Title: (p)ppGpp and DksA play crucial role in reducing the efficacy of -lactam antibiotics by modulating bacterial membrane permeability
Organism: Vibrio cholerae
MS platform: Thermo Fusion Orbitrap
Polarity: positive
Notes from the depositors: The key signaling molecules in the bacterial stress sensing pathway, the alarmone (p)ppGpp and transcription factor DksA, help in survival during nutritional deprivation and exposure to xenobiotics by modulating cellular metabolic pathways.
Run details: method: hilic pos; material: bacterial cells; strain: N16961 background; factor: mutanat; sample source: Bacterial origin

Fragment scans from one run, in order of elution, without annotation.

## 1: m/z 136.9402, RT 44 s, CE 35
# m/e,abundance
65.5787,79
81.0702,94
82.9788,78
104.5958,100

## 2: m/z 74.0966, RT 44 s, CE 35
# m/e,abundance
57.3422,5
74.0969,100

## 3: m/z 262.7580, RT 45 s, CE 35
# m/e,abundance
59.0495,12
70.9003,5
84.8641,4
112.8963,100
114.8934,48
149.9666,6
149.9794,6
149.9928,7
149.9993,6
150.0057,6
177.0853,5
189.0203,5
227.8645,4
249.1864,5

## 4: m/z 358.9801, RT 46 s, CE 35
# m/e,abundance
57.0477,8
77.1006,9
88.0220,56
112.8961,14
116.0534,100
132.8454,8
186.7916,8
208.8464,9
229.9732,14
292.1789,9
310.1861,10
318.1902,9
352.1858,9
358.9808,45

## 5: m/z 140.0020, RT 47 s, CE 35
# m/e,abundance
50.8381,74
51.4864,93
56.3580,100
57.6226,76
71.5102,84
72.9620,85
75.6136,74
94.6597,83
107.1771,82
115.5047,75
124.5195,77
135.1903,88

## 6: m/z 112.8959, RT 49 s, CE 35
# m/e,abundance
55.0648,26
78.9706,30
112.8959,100

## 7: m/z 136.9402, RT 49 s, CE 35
# m/e,abundance
54.7621,58
63.6820,74
66.8229,59
81.0702,100
83.0517,75
87.2356,64
88.8366,66
91.0707,79

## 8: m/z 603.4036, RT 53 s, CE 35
# m/e,abundance
59.0608,100
545.3527,17

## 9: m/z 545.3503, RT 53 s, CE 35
# m/e,abundance
59.0609,100

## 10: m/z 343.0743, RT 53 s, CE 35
# m/e,abundance
60.0483,13
107.0505,12
121.9645,14
145.9926,14
166.9023,14
188.0213,12
343.0760,100

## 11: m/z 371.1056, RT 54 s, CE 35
# m/e,abundance
111.0446,33
169.8580,28
262.8067,28
371.1064,100

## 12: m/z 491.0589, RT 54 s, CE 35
# m/e,abundance
57.0702,57
89.0600,50
99.0443,100
112.8963,42
151.9339,33
158.0973,47
251.0480,64
256.8682,33
263.0480,55
305.0945,54
361.1567,71
363.1726,43
392.3455,47
417.1275,99
417.2205,60
419.2360,51
473.2848,82
474.2880,43

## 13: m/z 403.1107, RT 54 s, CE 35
# m/e,abundance
62.7222,4
63.5248,4
88.5390,5
91.4937,4
105.2446,4
186.0026,4
403.1125,100

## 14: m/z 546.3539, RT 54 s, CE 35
# m/e,abundance
59.0608,100
60.0576,2
60.0642,6

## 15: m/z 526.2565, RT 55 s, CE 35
# m/e,abundance
146.8950,4
159.8771,4
286.7497,4
287.0373,4
401.2679,13
445.2954,29
446.2980,76
450.2543,4
526.2590,100

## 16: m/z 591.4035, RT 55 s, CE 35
# m/e,abundance
59.0608,100
103.9390,7
105.9628,7
151.9295,8
187.9015,7
446.0332,7
457.0850,7
495.3902,13
512.4168,16
531.7302,8
567.5275,8

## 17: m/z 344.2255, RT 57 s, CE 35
# m/e,abundance
68.0910,80
71.3054,78
75.5434,76
105.1843,75
105.4634,86
118.7489,100
229.6098,85
313.0386,95

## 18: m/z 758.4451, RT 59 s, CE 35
# m/e,abundance
59.0608,1
67.0547,2
69.0703,1
81.0703,3
83.0858,3
86.0605,5
93.0702,1
95.0859,4
109.1016,2
135.1173,2
204.8941,1
210.9777,100
211.9810,6
403.7061,1
548.4768,6
575.5057,3
586.4338,4
758.4482,58

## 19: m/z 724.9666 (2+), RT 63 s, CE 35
# m/e,abundance
81.0703,8
84.0812,23
102.0919,30
123.1174,17
159.0659,6
166.1599,6
184.1703,9
202.1081,22
216.1238,28
284.1867,7
285.1819,10
298.2025,5
476.3184,4
485.2895,5
517.3580,5
535.4746,7
574.3731,4
724.9689,100

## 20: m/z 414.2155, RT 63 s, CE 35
# m/e,abundance
119.0861,6
414.2173,100

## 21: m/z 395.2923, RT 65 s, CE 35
# m/e,abundance
57.0703,5
58.0737,2
209.1294,2
210.1330,3
211.1356,1
219.1333,1
276.1802,2
277.1830,2
293.2065,2
294.1904,2
294.2095,2
295.1934,3
302.1878,1
303.1911,5
304.1939,5
377.2647,33
378.2680,100

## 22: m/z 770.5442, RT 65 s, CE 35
# m/e,abundance
57.0703,1
209.1294,2
292.2034,1
293.1874,3
293.2069,1
294.1909,2
302.1877,4
303.1911,4
304.1940,1
376.2615,65
377.2648,100
378.2677,48
393.2878,3
394.2914,5
395.2945,3

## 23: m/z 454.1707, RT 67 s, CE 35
# m/e,abundance
453.1694,19
454.1730,100

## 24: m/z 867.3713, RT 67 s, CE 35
# m/e,abundance
453.1695,100

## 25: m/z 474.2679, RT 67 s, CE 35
# m/e,abundance
59.0609,100
60.0578,2
60.0641,7

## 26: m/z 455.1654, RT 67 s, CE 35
# m/e,abundance
80.0497,1
89.0602,2
133.0863,1
376.2607,1
455.1697,100

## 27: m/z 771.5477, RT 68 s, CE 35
# m/e,abundance
57.0703,1
209.1292,2
292.2037,1
293.1868,2
293.2062,2
294.1901,3
295.1938,1
302.1873,3
303.1908,4
304.1935,2
376.2609,47
377.2643,100
378.2671,85
379.2697,30
393.2882,2
394.2907,4
395.2943,4
396.2982,1

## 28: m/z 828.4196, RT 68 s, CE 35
# m/e,abundance
414.2172,100

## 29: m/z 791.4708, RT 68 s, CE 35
# m/e,abundance
414.2172,48
415.2205,76
416.2167,100

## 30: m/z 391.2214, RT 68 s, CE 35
# m/e,abundance
57.0703,27
78.9772,6
109.9566,6
117.0420,6
149.0239,17
161.9178,6
177.0888,21
207.0998,12
283.1536,7
314.3404,7
339.6849,7
341.6752,7
374.2453,100

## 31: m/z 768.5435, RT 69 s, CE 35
# m/e,abundance
209.1295,1
292.2036,1
293.1874,3
302.1878,4
376.2614,100
393.2880,5

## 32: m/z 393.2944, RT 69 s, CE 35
# m/e,abundance
57.0704,5
126.0557,1
209.1296,5
218.1299,2
275.1768,3
292.2035,4
293.1875,4
302.1879,9
358.2510,1
376.2615,100
377.2648,2

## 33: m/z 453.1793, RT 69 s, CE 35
# m/e,abundance
453.1694,100

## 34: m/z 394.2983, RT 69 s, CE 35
# m/e,abundance
57.0703,6
58.0737,2
209.1294,3
210.1330,2
218.1298,1
219.1333,1
275.1769,2
276.1801,2
292.2033,2
293.1873,2
293.2069,3
294.1907,3
302.1877,3
303.1911,7
359.2538,1
376.2614,17
377.2648,100

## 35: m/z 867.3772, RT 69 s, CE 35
# m/e,abundance
453.1695,100
454.1723,1

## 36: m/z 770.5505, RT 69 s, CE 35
# m/e,abundance
57.0703,1
89.0602,3
133.0865,2
209.1295,1
292.2032,1
293.1870,2
293.2064,1
294.1906,3
302.1874,3
303.1908,4
304.1933,1
376.2612,68
377.2645,100
378.2672,49
393.2879,3
394.2911,5
395.2951,2

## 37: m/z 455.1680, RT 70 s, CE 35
# m/e,abundance
57.0701,1
89.0602,2
133.0863,1
177.1127,1
455.1699,100

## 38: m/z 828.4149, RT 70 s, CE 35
# m/e,abundance
414.2172,100
453.1688,1

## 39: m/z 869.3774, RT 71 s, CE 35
# m/e,abundance
50.9476,2
73.0651,3
89.0599,6
102.0917,5
123.1171,3
132.9143,2
184.1696,3
202.1078,4
213.8564,2
306.1921,2
321.6704,2
426.2832,3
453.1695,54
454.1727,80
455.1701,100
547.6690,3

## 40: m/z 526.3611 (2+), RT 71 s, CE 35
# m/e,abundance
81.0704,4
84.0813,10
102.0919,57
123.1174,9
128.1077,3
166.1595,2
184.1703,4
202.1082,10
284.1865,4
302.1971,2
334.7292,4
375.7683,8
376.2689,2
385.2714,4
467.3497,5
485.2883,3
526.3644,100
585.3770,2

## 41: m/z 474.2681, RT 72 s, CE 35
# m/e,abundance
59.0609,100
60.0578,2
60.0641,7

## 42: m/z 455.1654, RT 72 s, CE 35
# m/e,abundance
59.0606,3
77.9820,2
81.1022,2
89.0601,4
94.8581,2
158.1300,2
189.8863,2
190.1776,2
213.1250,2
214.8275,2
251.1577,2
252.7272,2
265.0193,2
424.3365,3
445.2102,2
455.1698,100

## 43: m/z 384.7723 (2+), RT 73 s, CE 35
# m/e,abundance
62.0604,5
81.0704,12
84.0813,13
102.0919,92
103.0952,5
123.1174,18
128.1077,5
145.0501,4
184.1705,5
193.1391,3
202.1081,19
234.1783,4
284.1868,7
302.1974,3
334.7292,6
384.7737,100
585.3773,14
586.3809,5

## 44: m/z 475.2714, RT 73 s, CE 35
# m/e,abundance
59.0608,100
60.0577,3
60.0641,10
75.0715,1
88.9240,1
102.0917,1
112.8961,2
114.8937,2
212.9895,1
214.1162,1
431.7964,1

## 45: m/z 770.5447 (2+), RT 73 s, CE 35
# m/e,abundance
71.0859,6
73.0286,6
73.0651,7
85.1014,8
87.0443,10
89.0602,64
102.0917,19
117.0914,7
133.0865,31
177.1132,13
184.1702,7
221.1392,8
376.2608,63
377.2644,100
378.2677,50
393.2875,8
394.2900,11
770.5483,50

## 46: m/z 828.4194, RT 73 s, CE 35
# m/e,abundance
63.9273,5
108.9698,5
142.9855,6
149.9658,6
149.9749,8
149.9949,7
279.9999,27
337.6654,7
414.2174,100
685.4216,7

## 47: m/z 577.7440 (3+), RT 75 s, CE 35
# m/e,abundance
71.0858,11
73.0290,23
73.0651,10
80.0548,6
85.1016,12
87.0444,21
89.0602,100
89.5597,6
99.0444,10
102.0679,8
117.0913,14
131.0706,7
133.0865,67
177.1128,23
221.1389,18
290.2708,16
612.8847,10
621.3923,6

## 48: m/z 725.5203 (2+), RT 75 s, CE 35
# m/e,abundance
71.0858,21
73.0287,16
80.0547,9
85.1015,14
87.0443,22
89.0602,100
117.0915,9
133.0865,63
149.9812,9
173.5471,16
177.1127,19
283.2641,30
367.4766,8
462.3434,8
617.1570,8
704.4806,8
741.1668,9
1314.0891,10

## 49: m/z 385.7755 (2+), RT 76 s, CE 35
# m/e,abundance
62.0602,5
81.0703,10
84.0813,11
102.0919,100
103.0952,13
123.1174,15
124.1205,3
128.1074,5
173.5485,5
184.1703,3
202.1082,14
203.1117,3
284.1864,4
302.1972,3
385.7772,26
585.3775,6
586.3790,13
587.3850,3

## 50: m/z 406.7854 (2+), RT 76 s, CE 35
# m/e,abundance
59.0606,11
81.0702,11
84.0812,28
102.0919,69
103.0953,5
123.1172,12
145.0500,4
146.1182,18
169.0867,4
202.1085,7
246.1347,9
275.0453,4
378.3379,6
406.7869,100
502.1643,4
629.3990,16
630.4058,4
746.5066,4

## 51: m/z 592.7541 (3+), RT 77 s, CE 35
# m/e,abundance
71.0859,15
73.0287,17
73.0651,9
80.0548,10
87.0444,21
89.0602,100
90.8611,9
107.2937,10
109.0141,9
117.0916,13
133.0866,67
177.1126,30
243.6530,10
437.4691,9
564.5848,10
649.2566,10
771.8528,10
1016.8412,12

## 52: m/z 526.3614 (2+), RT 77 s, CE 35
# m/e,abundance
67.2231,10
71.3168,10
78.8124,11
89.0600,18
94.9140,12
102.0919,73
103.5928,11
112.1824,11
128.9301,10
217.0265,11
221.1734,12
242.4082,10
283.8413,13
395.1223,11
526.3648,100
767.4995,11
838.5758,11
1023.8953,10

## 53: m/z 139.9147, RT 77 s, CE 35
# m/e,abundance
53.1899,89
58.6345,90
73.2451,95
93.6646,80
128.3907,100
133.9619,92

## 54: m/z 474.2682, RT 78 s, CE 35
# m/e,abundance
51.9841,2
59.0608,100
60.0577,2
60.0640,4
66.9635,2
72.0516,2
87.0446,3
89.0601,3
138.8580,2
234.2402,2
332.2209,3
386.3300,3

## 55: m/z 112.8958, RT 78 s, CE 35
# m/e,abundance
88.0316,58
111.1267,58
112.8963,100

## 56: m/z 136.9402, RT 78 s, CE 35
# m/e,abundance
52.9918,88
54.9523,72
81.0702,100
98.0894,78

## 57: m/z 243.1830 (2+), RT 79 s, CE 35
# m/e,abundance
58.0655,2
62.0605,13
67.0547,3
81.0704,18
84.0813,10
85.0653,3
95.0861,3
102.0920,100
103.0952,4
123.1174,27
124.1207,2
128.1076,4
193.1393,4
202.1081,2
243.1840,36
302.1975,31
303.2009,4
424.3075,5

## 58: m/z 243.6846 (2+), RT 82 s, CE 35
# m/e,abundance
58.0655,2
62.0605,12
67.0547,2
81.0704,17
84.0813,12
85.0653,3
95.0860,4
102.0920,100
103.0952,6
114.0918,2
123.1174,27
124.1207,3
128.1076,4
226.1810,3
243.6856,13
302.1975,31
303.2010,5
424.3074,5

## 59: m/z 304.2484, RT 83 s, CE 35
# m/e,abundance
58.0656,27
91.0548,100
212.2383,30
304.2489,2

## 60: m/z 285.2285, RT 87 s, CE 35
# m/e,abundance
59.0608,100
227.1766,1

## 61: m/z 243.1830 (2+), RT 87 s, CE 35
# m/e,abundance
58.0654,3
62.0604,12
67.0546,2
79.7457,3
81.0703,20
84.0811,7
85.0652,3
95.0859,3
102.0919,100
103.0951,6
114.0913,2
123.1174,24
128.1072,3
201.1319,3
243.1839,42
302.1975,36
303.2012,7
424.3075,6

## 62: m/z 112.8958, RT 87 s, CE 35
# m/e,abundance
54.9376,27
65.0673,26
74.9740,26
78.9601,30
80.9689,35
108.1359,26
110.0995,27
112.8962,100

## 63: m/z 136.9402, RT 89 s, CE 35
# m/e,abundance
51.7719,64
53.1051,71
60.0982,71
60.6283,69
62.7999,68
66.2780,65
68.5745,67
81.0702,100
93.2066,79
107.5198,76
110.6229,79
131.7518,67

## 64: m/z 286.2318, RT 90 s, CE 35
# m/e,abundance
59.0608,100
59.9655,3
60.0577,4
60.0641,17
93.0550,2
95.9978,2
114.0917,3
137.0095,3
172.9059,3

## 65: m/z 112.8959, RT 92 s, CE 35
# m/e,abundance
50.9913,19
87.0247,21
112.8961,100

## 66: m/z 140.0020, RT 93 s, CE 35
# m/e,abundance
69.0339,100
91.8995,74
95.0972,81
126.0463,71

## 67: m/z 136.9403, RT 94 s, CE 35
# m/e,abundance
81.0702,100
95.0859,90
97.0390,72
102.9583,70
119.0359,76
124.0630,69

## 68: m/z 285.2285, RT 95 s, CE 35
# m/e,abundance
59.0608,100
112.8962,1
227.1762,1

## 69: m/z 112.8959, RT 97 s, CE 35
# m/e,abundance
57.0301,25
57.9188,27
112.8961,100

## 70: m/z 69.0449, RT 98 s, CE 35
# m/e,abundance
50.2855,1
51.1767,1
69.0452,100

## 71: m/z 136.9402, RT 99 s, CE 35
# m/e,abundance
69.0748,63
81.0701,100

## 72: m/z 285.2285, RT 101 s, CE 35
# m/e,abundance
59.0608,100
104.0980,1
128.9632,1
204.7584,1

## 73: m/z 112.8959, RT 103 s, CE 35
# m/e,abundance
61.8102,41
62.8231,31
63.2370,34
63.6064,31
73.2474,37
112.8961,100

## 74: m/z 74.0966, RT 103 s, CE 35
# m/e,abundance
74.0604,7
74.0969,100
